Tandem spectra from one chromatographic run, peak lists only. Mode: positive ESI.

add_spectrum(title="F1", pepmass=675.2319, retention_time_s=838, peakList=[(358.3014, 3), (358.3221, 7), (359.3114, 12), (376.3300, 2), (402.3591, 7), (617.3077, 9), (639.5989, 9), (640.5598, 22), (640.5950, 52), (658.5858, 10), (675.2331, 100)])

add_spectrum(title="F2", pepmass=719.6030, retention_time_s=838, peakList=[(384.3280, 12), (385.3333, 20), (401.3535, 12), (402.3586, 25), (666.5984, 100), (684.6042, 15), (702.6188, 45), (719.6000, 21)])

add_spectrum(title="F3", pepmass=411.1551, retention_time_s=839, peakList=[(80.0490, 4), (80.9506, 3), (89.0580, 4), (158.9672, 4), (351.2124, 5), (353.1425, 29), (411.1515, 100)])

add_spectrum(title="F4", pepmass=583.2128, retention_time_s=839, peakList=[(195.0411, 5), (498.1786, 38), (515.1992, 49), (583.2126, 100)])

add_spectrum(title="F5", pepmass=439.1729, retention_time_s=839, peakList=[(80.0509, 32), (91.0558, 6), (94.0629, 6), (133.0647, 3), (276.2299, 52), (318.2853, 16), (354.1422, 45), (360.3208, 57), (371.1468, 49), (439.1721, 100)])

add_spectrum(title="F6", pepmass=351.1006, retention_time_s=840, peakList=[(59.0485, 100)])

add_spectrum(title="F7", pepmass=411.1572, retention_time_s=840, peakList=[(80.0517, 46), (80.9464, 35), (217.0141, 100), (353.1322, 67)])

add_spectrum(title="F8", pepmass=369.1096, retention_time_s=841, peakList=[(96.9231, 12), (101.0616, 21), (107.0493, 4), (149.0219, 2), (153.0662, 15), (164.9212, 13), (174.1264, 5), (245.0733, 6), (301.1450, 28), (327.0762, 29), (351.3146, 8), (369.1091, 100)])

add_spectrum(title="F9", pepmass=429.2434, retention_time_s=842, peakList=[(117.0982, 100)])

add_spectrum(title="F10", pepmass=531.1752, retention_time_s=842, peakList=[(89.0597, 2), (395.1831, 44), (531.1736, 100)])

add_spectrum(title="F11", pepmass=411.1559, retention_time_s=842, peakList=[(80.0496, 5), (217.0142, 18), (353.1324, 3), (411.1569, 100)])

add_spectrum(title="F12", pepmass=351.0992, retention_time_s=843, peakList=[(43.0232, 4), (180.8917, 18), (351.0995, 100)])

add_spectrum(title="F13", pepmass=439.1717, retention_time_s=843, peakList=[(80.0497, 26), (92.0577, 1), (133.0675, 7), (276.2325, 30), (318.2761, 16), (360.3085, 7), (360.3351, 17), (371.1505, 12), (439.1744, 100)])

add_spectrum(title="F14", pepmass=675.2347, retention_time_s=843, peakList=[(358.3070, 2), (358.3177, 5), (359.3141, 14), (375.3391, 4), (376.3372, 2), (384.3222, 10), (385.3310, 10), (401.3563, 2), (402.3557, 8), (625.3055, 3), (639.5803, 4), (640.5734, 12), (640.5945, 18), (658.5999, 15), (675.2371, 100)])

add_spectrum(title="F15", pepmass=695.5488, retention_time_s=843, peakList=[(383.3940, 2), (695.5412, 100)])

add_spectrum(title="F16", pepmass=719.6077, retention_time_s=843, peakList=[(384.3270, 18), (385.3299, 27), (401.3524, 16), (402.3563, 23), (666.5986, 100), (684.6077, 23), (702.6193, 60), (719.6058, 65)])

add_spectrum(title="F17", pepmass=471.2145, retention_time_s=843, peakList=[(45.0434, 2), (80.0518, 32), (81.0537, 5), (87.0493, 5), (90.0650, 2), (117.0662, 6), (149.0249, 6), (335.1371, 5), (413.1837, 3), (413.2167, 5), (454.3544, 11), (471.2214, 100)])

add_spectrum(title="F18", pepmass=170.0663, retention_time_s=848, peakList=[(66.0220, 12), (68.9841, 100), (84.9611, 3), (86.9937, 28), (110.0097, 17), (129.0403, 3)])

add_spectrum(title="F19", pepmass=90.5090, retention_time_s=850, peakList=[(40.0203, 3), (41.0279, 5), (49.9894, 4), (56.9651, 5), (57.9359, 100), (80.9382, 3), (83.9375, 18), (84.9439, 4)])

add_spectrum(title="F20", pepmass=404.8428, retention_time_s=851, peakList=[(84.9597, 7), (101.9464, 3), (140.9155, 32), (170.9243, 14), (198.9391, 6), (214.9176, 100), (230.8927, 13), (240.8404, 5), (256.8116, 5), (259.8251, 7), (270.8613, 7), (344.8676, 6), (344.8824, 6)])

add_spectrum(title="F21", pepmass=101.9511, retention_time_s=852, peakList=[(41.0408, 29), (41.0478, 4), (42.0377, 28), (43.0212, 82), (43.0567, 27), (44.0549, 8), (55.9590, 100), (56.9672, 6), (57.9389, 15), (58.0672, 14), (60.0445, 12), (60.0475, 6), (60.9612, 6), (71.9545, 51), (73.9399, 10), (74.0943, 10), (74.0979, 16), (101.9507, 17)])

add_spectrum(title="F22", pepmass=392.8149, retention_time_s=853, peakList=[(84.9613, 7), (121.0314, 8), (127.0057, 4), (128.8934, 13), (128.9006, 13), (143.8598, 18), (156.8921, 28), (212.8270, 55), (214.8459, 6), (257.8305, 42), (258.8256, 100), (302.8167, 56), (309.1442, 53), (311.1681, 40)])

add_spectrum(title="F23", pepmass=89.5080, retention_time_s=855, peakList=[(55.9368, 27), (71.9312, 3), (72.9390, 10), (79.9439, 3), (81.9382, 100), (82.9404, 4)])

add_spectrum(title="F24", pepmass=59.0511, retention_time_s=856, peakList=[(41.0397, 3), (42.0142, 19), (43.0207, 100), (53.0064, 8), (59.0507, 10)])

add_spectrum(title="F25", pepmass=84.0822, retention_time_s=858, peakList=[(41.0419, 34), (42.0371, 100), (43.0577, 16), (57.9366, 18), (68.0488, 4)])

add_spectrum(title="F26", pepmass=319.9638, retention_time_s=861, peakList=[(84.9613, 38), (127.8880, 11), (128.8740, 13), (130.9802, 7), (143.8598, 32), (144.8662, 12), (156.8899, 21), (157.8976, 8), (171.8650, 7), (172.8624, 100), (173.0047, 7), (173.8636, 12), (183.8970, 7), (190.8688, 7), (191.8671, 13), (200.8988, 11), (201.8690, 25), (202.8718, 45), (202.8945, 56), (217.8636, 21), (218.8675, 39), (218.8793, 11), (219.8677, 28), (230.0650, 15), (230.9049, 16), (260.9171, 36), (261.9445, 10), (262.8933, 9)])

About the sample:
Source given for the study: unidentified soil organisms
Acquired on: TripleTOF 5600
Method: positive mode, TripleTOF 5600
Material: soil
Title: Nitrogen deposition soil samples
